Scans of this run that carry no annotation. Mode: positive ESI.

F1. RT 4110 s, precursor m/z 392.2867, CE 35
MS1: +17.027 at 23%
≤ 5 % at m/z 348.355; 259.955; 217.107; 309.202; 158.032; 285.144; 195.195; 277.101; 347.384.
5–25 % at m/z 278.873; 374.175; 166.869; 374.956; 343.073; 261.848.
25–60 % at m/z 149.898; 279.964.
> 60 % at m/z 148.960.

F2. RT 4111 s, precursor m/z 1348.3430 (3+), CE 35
5–25 % at m/z 1432.824; 1488.982; 1278.203; 1384.578; 1490.825; 1847.172; 629.021; 1197.622; 1634.831; 849.516; 1205.173; 511.467; 776.612; 1091.468; 804.720.
> 60 % at m/z 1489.997; 1382.838; 1632.813.

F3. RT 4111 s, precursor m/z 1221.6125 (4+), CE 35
5–25 % at m/z 766.274; 866.279; 1036.647; 1442.388.
25–60 % at m/z 990.998; 1491.149; 977.867; 1485.464; 1441.763; 1091.121; 1274.850; 1276.672; 890.044; 1402.026; 1055.546; 1576.365.
> 60 % at m/z 1089.992; 1268.817.

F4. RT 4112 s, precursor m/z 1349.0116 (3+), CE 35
5–25 % at m/z 1045.083; 1491.707; 777.161; 1384.153; 1432.926; 1634.472; 1765.952; 1633.030; 1139.252; 776.471; 1276.235; 760.382; 1276.959.
25–60 % at m/z 1383.452; 1633.796; 1489.926; 1433.895.
> 60 % at m/z 1490.706.

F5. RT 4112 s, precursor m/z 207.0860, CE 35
≤ 5 % at m/z 109.012; 165.020; 175.087; 170.947.
5–25 % at m/z 145.068; 177.089; 128.899; 146.950; 88.914; 179.060; 176.127; 111.022; 149.019; 68.926; 161.038.
25–60 % at m/z 133.051.
> 60 % at m/z 189.001; 151.090.

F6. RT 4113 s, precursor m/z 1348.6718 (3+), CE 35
5–25 % at m/z 1044.975; 777.059; 1177.341; 1433.255; 1277.285; 1226.656; 1227.919; 628.970; 1276.257; 1432.409; 1090.764; 1176.360.
25–60 % at m/z 1383.199; 1490.759; 1382.491; 1633.866.
> 60 % at m/z 1489.953; 1633.089.

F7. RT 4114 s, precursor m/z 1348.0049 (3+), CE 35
5–25 % at m/z 1226.369; 1276.311; 1044.085; 1433.655; 1765.213; 1488.440; 1492.089.
25–60 % at m/z 1432.894; 1633.628; 1490.697; 1631.863; 1045.148; 1382.509; 1259.763; 1089.654.
> 60 % at m/z 1489.868; 1383.437; 1632.856.

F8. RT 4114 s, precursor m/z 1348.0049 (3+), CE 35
5–25 % at m/z 1045.091; 777.013; 1176.670; 1384.431; 1278.475; 1227.396; 1138.816; 1017.651; 1277.250; 1382.723; 1089.918; 1492.112.
25–60 % at m/z 1433.496; 1489.995; 1633.112.
> 60 % at m/z 1383.524; 1633.880; 1490.786.

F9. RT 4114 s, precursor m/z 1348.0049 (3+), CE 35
5–25 % at m/z 1276.211; 1227.215; 1588.391; 1383.280; 1490.869; 1538.985; 1015.058; 1632.682; 1277.260; 1023.399; 1311.087; 1138.702; 1063.403.
25–60 % at m/z 1384.956.
> 60 % at m/z 1489.130; 1382.420; 1631.877; 1432.622.

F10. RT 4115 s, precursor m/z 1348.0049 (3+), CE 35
5–25 % at m/z 1045.158; 1382.819; 1434.597; 1178.561; 777.072; 1277.004; 1046.131; 1634.830; 1091.078; 512.849; 1261.184; 1062.948; 1139.246.
25–60 % at m/z 1490.452; 1433.757; 1383.994.
> 60 % at m/z 1491.165; 1634.040.

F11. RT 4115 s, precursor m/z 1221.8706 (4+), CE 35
5–25 % at m/z 1091.051; 890.157; 777.986; 1265.670; 1044.060; 662.400; 1176.090; 978.277; 1492.249; 1407.647; 991.147; 877.986.
25–60 % at m/z 989.941; 1485.812; 1274.748.
> 60 % at m/z 1491.355; 1090.007; 1221.875.

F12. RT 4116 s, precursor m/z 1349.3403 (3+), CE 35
5–25 % at m/z 1491.833; 1433.062; 1635.018; 777.057; 1176.938; 1277.158; 1091.447; 1492.807; 1046.116.
25–60 % at m/z 1045.045; 1633.509; 1277.790.
> 60 % at m/z 1491.090; 1634.111; 1383.586; 1490.487; 1433.908; 1384.429.

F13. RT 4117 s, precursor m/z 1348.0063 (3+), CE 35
5–25 % at m/z 1176.339; 1089.935; 1436.190; 1587.777; 1423.692; 1043.165.
25–60 % at m/z 1490.073; 1382.867; 1044.366; 1632.027; 1632.917; 1226.577; 1045.177; 1175.338; 1276.600.
> 60 % at m/z 1432.463; 1489.261; 1383.475.

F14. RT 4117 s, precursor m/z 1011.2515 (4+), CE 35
5–25 % at m/z 1226.444; 1138.364; 993.866; 1383.594; 1002.646; 931.680; 930.346; 1088.921; 1227.329; 1197.657; 922.730; 1278.459; 1142.193; 1018.221; 913.543.
25–60 % at m/z 1177.301; 1091.835.
> 60 % at m/z 1091.203.

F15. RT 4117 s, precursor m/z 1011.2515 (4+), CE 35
5–25 % at m/z 687.509.
25–60 % at m/z 1084.965; 994.376; 776.671; 1045.172; 1176.956; 1226.996; 931.350; 1091.607; 1177.577; 1197.946; 849.184; 1261.282; 1141.608; 736.159.
> 60 % at m/z 1227.912; 1092.242; 1383.342.

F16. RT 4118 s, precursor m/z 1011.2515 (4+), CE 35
5–25 % at m/z 765.016; 734.741; 923.295; 814.120; 795.929; 1197.785; 580.021; 1139.550; 1226.768.
25–60 % at m/z 1227.659; 1142.334; 1276.878; 1089.776; 1140.868; 1092.526.
> 60 % at m/z 1177.693; 1384.355; 872.009.

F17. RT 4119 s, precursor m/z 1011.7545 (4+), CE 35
5–25 % at m/z 1142.360; 873.289; 813.642; 698.903; 1384.125; 611.314; 922.896; 1177.333.
25–60 % at m/z 1383.354; 930.740; 758.351; 1198.669; 1227.454; 1772.944; 831.227.
> 60 % at m/z 1089.313; 1140.909; 1091.654.

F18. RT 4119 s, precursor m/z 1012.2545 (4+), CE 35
5–25 % at m/z 1228.429; 1092.669; 787.584; 547.165.
25–60 % at m/z 1139.436; 922.474; 1383.948; 776.582; 882.396; 923.322; 1198.626; 823.703; 1227.814.
> 60 % at m/z 1091.818; 1178.063; 1089.868; 1090.920; 1141.457.

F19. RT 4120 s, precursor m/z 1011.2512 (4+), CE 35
5–25 % at m/z 776.628; 1044.319; 846.515; 812.721; 847.410; 836.376; 992.719; 830.456.
25–60 % at m/z 1197.667; 626.754; 1088.953; 878.479; 1382.598; 1177.298; 1118.683.
> 60 % at m/z 848.404; 849.188; 1140.940.

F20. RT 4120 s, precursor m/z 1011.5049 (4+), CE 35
25–60 % at m/z 777.497; 747.088; 881.615; 841.083; 683.407; 1138.313; 1063.407.
> 60 % at m/z 993.314; 1091.515; 1090.508; 922.100; 1382.743; 1089.629; 1226.356; 1141.100; 923.288; 1176.819; 1260.641.

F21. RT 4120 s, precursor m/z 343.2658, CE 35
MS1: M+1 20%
≤ 5 % at m/z 307.233; 314.324.
> 60 % at m/z 325.223.

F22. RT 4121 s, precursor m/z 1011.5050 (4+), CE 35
25–60 % at m/z 1140.900; 825.044; 1141.820; 723.098; 1084.890; 849.617; 805.232; 745.219; 1197.135; 1383.380; 1026.361; 871.785; 1240.381; 1159.400.
> 60 % at m/z 1227.635; 1089.587; 1177.365; 993.651.

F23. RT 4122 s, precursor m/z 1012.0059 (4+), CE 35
5–25 % at m/z 1228.147; 786.599; 1374.563; 1277.991; 956.482.
25–60 % at m/z 922.531; 1141.470; 1227.464; 1091.979; 1383.426; 1198.554; 1091.208; 1277.301; 849.812.
> 60 % at m/z 1138.811; 1089.912; 1177.561; 1142.097.

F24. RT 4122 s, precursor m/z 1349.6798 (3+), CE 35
5–25 % at m/z 1279.082; 777.141; 1044.833; 1766.907; 778.120; 779.139; 1435.110; 495.167; 1635.568; 1492.756.
25–60 % at m/z 1491.810; 1625.432; 1047.076.
> 60 % at m/z 1491.062; 1384.370; 1634.811; 1634.000; 1434.050.

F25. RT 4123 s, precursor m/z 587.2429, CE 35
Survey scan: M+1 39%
≤ 5 % at m/z 300.119; 211.041; 570.319; 239.291.
5–25 % at m/z 569.369; 301.122; 271.129; 543.362; 298.256.
> 60 % at m/z 299.128.

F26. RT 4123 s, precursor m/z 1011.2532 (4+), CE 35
5–25 % at m/z 853.334; 880.281; 512.881.
25–60 % at m/z 992.471; 848.438; 1199.552; 862.293; 775.630; 721.365; 773.976; 1182.324; 1365.282; 1226.167.
> 60 % at m/z 1178.379; 1091.042; 1089.967; 1137.368; 847.764.

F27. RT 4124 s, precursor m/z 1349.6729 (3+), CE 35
5–25 % at m/z 777.384; 1625.198; 1635.536; 1263.291; 1383.938; 1766.142; 1383.010; 1138.642; 1045.157; 1261.653; 1227.609; 1258.617; 1277.291; 778.323; 1433.509.
25–60 % at m/z 1434.636.
> 60 % at m/z 1491.523; 1634.481.

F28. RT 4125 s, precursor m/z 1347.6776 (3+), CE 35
5–25 % at m/z 1583.842; 1319.105; 789.973; 1781.584; 1137.561; 1045.369; 949.241; 1315.147; 804.696; 1624.327; 611.122; 1284.814; 1634.571; 1044.749.
25–60 % at m/z 1488.825; 1631.743; 1380.862.
> 60 % at m/z 1632.576.

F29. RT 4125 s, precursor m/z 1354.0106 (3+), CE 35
5–25 % at m/z 1057.227; 1335.445; 979.606; 1490.758.
25–60 % at m/z 1715.432; 649.122; 1308.287; 1175.119; 1317.318; 1582.546; 1044.917.
> 60 % at m/z 1498.309; 1290.024.

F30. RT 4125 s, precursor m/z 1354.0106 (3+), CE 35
5–25 % at m/z 1045.166; 1433.955.
25–60 % at m/z 1064.388; 570.899; 514.026; 709.510; 1390.990; 1293.255; 1193.533; 1173.485; 1643.143; 643.283; 1160.643.
> 60 % at m/z 1255.544; 1632.728; 1498.472; 1441.323; 1490.792.

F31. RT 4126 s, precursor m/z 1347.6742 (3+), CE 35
5–25 % at m/z 1589.368; 805.555; 1575.149; 1623.451; 1046.404; 787.336; 1521.269; 792.155; 1140.688.
25–60 % at m/z 1631.983; 1129.278; 1175.072; 1023.172; 1489.854; 966.296; 1225.633.
> 60 % at m/z 1480.510; 1432.787.

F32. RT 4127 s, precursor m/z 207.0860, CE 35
≤ 5 % at m/z 175.000; 192.070; 149.025; 82.925; 165.079.
5–25 % at m/z 146.968; 145.028; 176.014; 176.960; 88.913; 129.061; 179.048; 110.964; 68.908; 161.061.
25–60 % at m/z 133.067.
> 60 % at m/z 189.078; 151.103.

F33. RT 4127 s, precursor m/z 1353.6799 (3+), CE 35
5–25 % at m/z 1299.762; 1227.740; 1221.028.
25–60 % at m/z 1033.268; 1095.698; 1500.348; 1332.557; 899.619; 758.424; 1149.596; 644.822; 1889.668; 1634.016; 1176.191.
> 60 % at m/z 1391.460; 1642.677; 1303.036; 721.455.

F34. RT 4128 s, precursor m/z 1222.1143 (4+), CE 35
5–25 % at m/z 989.995; 1442.297; 1091.166; 474.720; 1479.337; 877.983; 1486.662; 1409.178; 778.112; 1573.777; 766.069.
25–60 % at m/z 1408.097; 1491.938; 977.967; 1436.420; 1274.949.
> 60 % at m/z 1089.989; 1485.912.

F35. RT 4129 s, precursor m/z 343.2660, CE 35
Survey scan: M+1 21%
≤ 5 % at m/z 307.219; 314.288.
> 60 % at m/z 325.244.

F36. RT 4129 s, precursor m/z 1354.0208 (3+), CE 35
5–25 % at m/z 1394.108; 797.554; 1499.339; 1511.739; 1443.921; 973.545; 487.324; 1605.294.
25–60 % at m/z 777.273; 813.222; 1535.888; 1314.996; 579.593; 1403.131; 1238.325.
> 60 % at m/z 1642.424; 1392.232; 1228.077.

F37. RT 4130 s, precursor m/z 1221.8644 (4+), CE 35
5–25 % at m/z 1751.706; 766.122; 1063.616; 778.200; 911.321; 1902.044; 991.050; 561.276.
25–60 % at m/z 990.022; 978.051; 1274.727; 1491.417; 1059.415; 1441.741; 1090.934; 890.092; 1479.125.
> 60 % at m/z 1089.984.

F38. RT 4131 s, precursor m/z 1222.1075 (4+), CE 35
5–25 % at m/z 1249.855; 787.394; 1204.573; 991.171; 765.740; 878.945; 1265.072; 890.927; 1370.152.
25–60 % at m/z 1490.782; 1091.035; 977.897; 1450.787; 877.934; 890.117; 1407.723.
> 60 % at m/z 989.925; 1089.922.

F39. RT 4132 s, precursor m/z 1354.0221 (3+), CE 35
5–25 % at m/z 1635.288; 1297.634; 1277.946; 1196.339; 1634.255; 1080.265; 1198.233; 806.417.
25–60 % at m/z 1335.133; 1708.601; 1724.204; 1717.881; 1491.757; 1643.700; 1099.480; 1961.906.
> 60 % at m/z 1309.221; 1775.683.

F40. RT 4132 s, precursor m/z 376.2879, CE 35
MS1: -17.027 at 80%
≤ 5 % at m/z 265.088; 188.965.
5–25 % at m/z 362.325; 359.320; 357.246; 301.984; 327.210; 334.212; 348.217; 298.224; 270.340; 177.125; 277.121; 141.024; 323.225; 284.019; 314.070.
> 60 % at m/z 358.206.

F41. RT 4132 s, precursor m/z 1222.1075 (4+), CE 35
5–25 % at m/z 1060.141; 1063.266; 1273.896; 898.425; 1204.626; 1091.192; 1617.670; 1531.395; 753.719; 862.904.
25–60 % at m/z 990.012; 1491.549; 878.080; 890.085; 1485.661; 778.061.
> 60 % at m/z 1090.143; 1274.964.

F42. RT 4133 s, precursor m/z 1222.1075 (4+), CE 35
5–25 % at m/z 1090.898; 878.026; 1486.180; 1176.783; 898.333; 1755.980; 654.229; 1525.011; 585.998; 1370.868; 1898.690; 1172.374; 1063.400; 342.856; 561.233.
25–60 % at m/z 1442.708; 1275.560.
> 60 % at m/z 1491.901.

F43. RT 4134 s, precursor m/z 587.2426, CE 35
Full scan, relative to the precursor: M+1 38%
≤ 5 % at m/z 240.212; 514.203; 255.149; 212.056; 256.260; 272.290; 552.336; 273.000; 211.235.
5–25 % at m/z 544.266; 301.255; 569.411; 302.233; 239.012; 271.239.
25–60 % at m/z 570.420.
> 60 % at m/z 299.110; 300.228.

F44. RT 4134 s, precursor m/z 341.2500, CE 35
≤ 5 % at m/z 305.312; 247.176; 135.103; 120.979; 313.248; 161.009; 175.142; 283.208; 222.164; 149.077.
> 60 % at m/z 323.192.

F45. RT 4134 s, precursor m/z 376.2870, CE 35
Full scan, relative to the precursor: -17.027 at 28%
5–25 % at m/z 181.133; 361.328; 169.009; 333.034; 246.101; 300.742; 292.088; 326.791; 349.099; 220.015; 359.168; 166.071; 352.882.
25–60 % at m/z 340.303; 334.244; 341.119; 298.297.
> 60 % at m/z 358.246.

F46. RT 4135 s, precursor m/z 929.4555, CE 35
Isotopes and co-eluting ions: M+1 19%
≤ 5 % at m/z 749.377; 791.491; 857.506; 875.521; 911.383.
5–25 % at m/z 766.737; 677.272; 645.385; 893.380.
> 60 % at m/z 767.390.

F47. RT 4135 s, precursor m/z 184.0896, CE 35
≤ 5 % at m/z 124.090; 111.915; 169.063; 146.932; 99.963; 130.026.
5–25 % at m/z 142.839; 141.930; 155.937.
25–60 % at m/z 148.041.
> 60 % at m/z 166.012.

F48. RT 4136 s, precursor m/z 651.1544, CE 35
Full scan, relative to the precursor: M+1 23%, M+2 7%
≤ 5 % at m/z 433.090; 475.077.
5–25 % at m/z 565.110.
25–60 % at m/z 519.104.
> 60 % at m/z 271.138.

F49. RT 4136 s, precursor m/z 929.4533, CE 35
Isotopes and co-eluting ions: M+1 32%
≤ 5 % at m/z 645.299; 911.343; 791.467.
5–25 % at m/z 766.840; 677.390; 893.311; 875.463; 749.356.
> 60 % at m/z 767.443.

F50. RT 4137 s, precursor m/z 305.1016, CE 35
> 60 % at m/z 203.015.

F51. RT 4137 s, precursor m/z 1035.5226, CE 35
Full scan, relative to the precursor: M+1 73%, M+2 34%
≤ 5 % at m/z 837.442; 999.524; 742.529; 843.261; 578.630; 469.207; 903.757; 941.315; 595.113; 735.817; 933.900; 855.644; 389.180.
5–25 % at m/z 743.491; 311.019; 711.348.
25–60 % at m/z 873.309.
> 60 % at m/z 1017.310.

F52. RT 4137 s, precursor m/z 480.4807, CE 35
5–25 % at m/z 435.408; 423.313; 407.916; 313.136; 305.137; 439.120; 398.029; 416.815; 292.919; 364.336; 137.038; 198.170.
25–60 % at m/z 450.310; 444.957; 298.981; 470.183.
> 60 % at m/z 462.271; 463.069.

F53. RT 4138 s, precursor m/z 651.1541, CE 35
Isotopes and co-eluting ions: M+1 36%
≤ 5 % at m/z 565.096; 433.160; 475.170.
25–60 % at m/z 519.173.
> 60 % at m/z 271.149.

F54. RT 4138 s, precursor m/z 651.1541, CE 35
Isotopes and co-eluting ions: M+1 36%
≤ 5 % at m/z 433.178; 476.211; 502.331; 475.408; 434.186; 480.074.
5–25 % at m/z 519.087; 566.096; 633.886.
> 60 % at m/z 272.040; 271.071; 520.112.

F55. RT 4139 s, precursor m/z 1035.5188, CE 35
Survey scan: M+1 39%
≤ 5 % at m/z 789.859; 311.178; 710.765; 657.230; 595.690; 587.724; 968.921; 761.739; 813.436; 742.738; 787.493; 639.373; 945.465; 725.196.
5–25 % at m/z 873.106; 855.460; 837.442.
> 60 % at m/z 1017.217.

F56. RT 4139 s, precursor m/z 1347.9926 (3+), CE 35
5–25 % at m/z 1477.440; 1539.954; 1432.922; 1491.584; 944.318; 1185.198; 1257.761; 628.921; 805.350; 1540.938; 1488.951; 966.254.
25–60 % at m/z 1383.368; 1624.033; 1489.758; 1276.712.
> 60 % at m/z 1632.187; 1382.352.

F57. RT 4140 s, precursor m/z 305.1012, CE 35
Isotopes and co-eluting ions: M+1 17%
≤ 5 % at m/z 287.235.
> 60 % at m/z 203.082.

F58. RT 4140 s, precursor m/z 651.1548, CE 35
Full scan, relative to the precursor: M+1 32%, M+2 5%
≤ 5 % at m/z 475.032; 475.995; 592.137; 564.937; 633.608; 404.166; 403.242.
5–25 % at m/z 519.010; 566.058; 434.084.
> 60 % at m/z 520.068; 271.106; 272.128.

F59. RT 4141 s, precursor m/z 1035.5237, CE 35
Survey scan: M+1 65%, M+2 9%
≤ 5 % at m/z 874.736; 676.102; 855.553; 779.829; 587.156; 546.555; 979.074; 724.375.
5–25 % at m/z 1017.700; 602.377; 818.632; 820.848; 1000.530; 869.018; 888.255; 470.415; 764.546.
> 60 % at m/z 1018.421.

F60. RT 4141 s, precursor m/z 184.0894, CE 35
≤ 5 % at m/z 156.080; 138.023; 104.985; 123.995; 70.037; 112.008; 86.028; 139.048; 166.793; 162.096; 140.013.
5–25 % at m/z 142.870; 141.857; 130.033.
25–60 % at m/z 147.850.
> 60 % at m/z 165.972.

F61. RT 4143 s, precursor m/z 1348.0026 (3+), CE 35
5–25 % at m/z 1632.743; 1765.518; 1384.749; 1227.101; 1045.207; 1277.638; 1276.262; 494.923; 1432.833; 777.078; 577.004.
25–60 % at m/z 1383.522; 1490.872; 1433.642; 1382.852; 1044.320.
> 60 % at m/z 1490.123; 1633.375.

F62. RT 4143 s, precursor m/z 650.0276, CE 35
5–25 % at m/z 594.814; 549.559; 449.534.
25–60 % at m/z 603.479; 323.048; 545.947; 632.364; 618.514; 388.969; 269.074; 547.193; 363.752; 527.642; 573.280; 355.050.
> 60 % at m/z 617.034; 631.444; 613.962.

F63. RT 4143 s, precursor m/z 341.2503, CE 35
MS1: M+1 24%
≤ 5 % at m/z 247.178; 305.308; 135.064; 160.987; 324.186; 123.021; 299.240; 120.999; 341.249.
> 60 % at m/z 323.208.

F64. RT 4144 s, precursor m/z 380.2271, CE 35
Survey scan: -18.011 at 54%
5–25 % at m/z 292.237; 318.079; 316.110; 192.965; 359.069; 338.311; 157.089; 353.268; 322.264; 299.079; 137.175; 236.963; 276.906; 114.942; 357.057; 337.288.
25–60 % at m/z 363.337.
> 60 % at m/z 362.198.

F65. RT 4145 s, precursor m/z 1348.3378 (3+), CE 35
5–25 % at m/z 1489.440; 1491.507; 1384.424; 775.878; 1633.823; 1431.989; 629.098; 777.288; 1177.359; 1089.353; 1631.661; 1434.654; 1624.541; 1962.848; 1433.137.
25–60 % at m/z 1633.035.
> 60 % at m/z 1490.279; 1383.058.

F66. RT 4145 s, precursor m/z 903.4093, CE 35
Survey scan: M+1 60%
≤ 5 % at m/z 617.298; 867.382; 849.354; 885.225; 831.302.
5–25 % at m/z 651.369; 740.806; 723.370; 619.379.
> 60 % at m/z 741.407.

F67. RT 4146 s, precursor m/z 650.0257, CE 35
25–60 % at m/z 519.339; 614.014; 429.993; 271.089; 585.189; 386.969; 487.574; 563.502; 547.619; 323.055; 576.213; 348.350; 476.352; 299.219.
> 60 % at m/z 631.549; 617.564; 425.058; 272.296.

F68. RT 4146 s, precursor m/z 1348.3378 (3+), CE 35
5–25 % at m/z 1090.696; 628.793; 1646.941; 1310.896.
25–60 % at m/z 777.178; 1633.998; 1197.964; 1125.531; 1278.749; 1375.723; 1490.833; 1064.311; 1045.056; 1489.496; 1633.311.
> 60 % at m/z 1490.199; 1383.009; 1632.666.

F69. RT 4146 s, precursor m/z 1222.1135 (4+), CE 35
5–25 % at m/z 877.982; 1274.414; 1774.162; 1485.856; 1702.781; 1402.221; 412.443; 977.622; 1475.191; 1007.740; 1359.514; 1826.424; 1850.647; 1484.507.
25–60 % at m/z 990.040; 1491.407; 1090.953.
> 60 % at m/z 1089.869.

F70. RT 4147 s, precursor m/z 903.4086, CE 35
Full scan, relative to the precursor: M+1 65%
≤ 5 % at m/z 885.300; 867.281; 619.317; 765.292.
5–25 % at m/z 651.401; 723.254; 740.790.
> 60 % at m/z 741.417.

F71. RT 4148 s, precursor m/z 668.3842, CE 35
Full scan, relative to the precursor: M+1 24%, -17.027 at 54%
5–25 % at m/z 441.318; 608.159; 216.858; 453.148; 494.560; 239.166.
25–60 % at m/z 651.304; 489.717; 327.058; 633.242; 457.475; 649.709; 207.076; 550.507; 597.498; 495.281.
> 60 % at m/z 471.443; 650.438.

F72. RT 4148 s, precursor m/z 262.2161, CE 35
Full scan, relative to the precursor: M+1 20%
≤ 5 % at m/z 147.027.
> 60 % at m/z 203.125.

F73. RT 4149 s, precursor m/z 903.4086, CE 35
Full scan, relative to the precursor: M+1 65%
≤ 5 % at m/z 832.285; 651.203; 620.299; 706.367; 766.334; 576.277; 723.314.
5–25 % at m/z 741.446; 652.323; 724.356; 868.287.
> 60 % at m/z 742.285.

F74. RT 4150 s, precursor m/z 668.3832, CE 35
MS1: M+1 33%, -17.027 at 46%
5–25 % at m/z 462.410; 457.108; 488.513; 578.047; 574.273; 425.149; 552.131; 288.213.
25–60 % at m/z 309.154; 633.148; 536.026; 485.440; 580.940; 606.193; 492.218; 326.935.
> 60 % at m/z 471.252; 650.099.

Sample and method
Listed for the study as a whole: Petroselinum crispum, blank sample
MS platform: LTQ-FT (Thermo Fisher Scientific)
Sample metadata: tissue: shoot; organism: Petroselinum crispum; cultivar: Paramount; treatment: greenhouse grown, 15N labeled
Dataset: LC-MS analysis of parsley
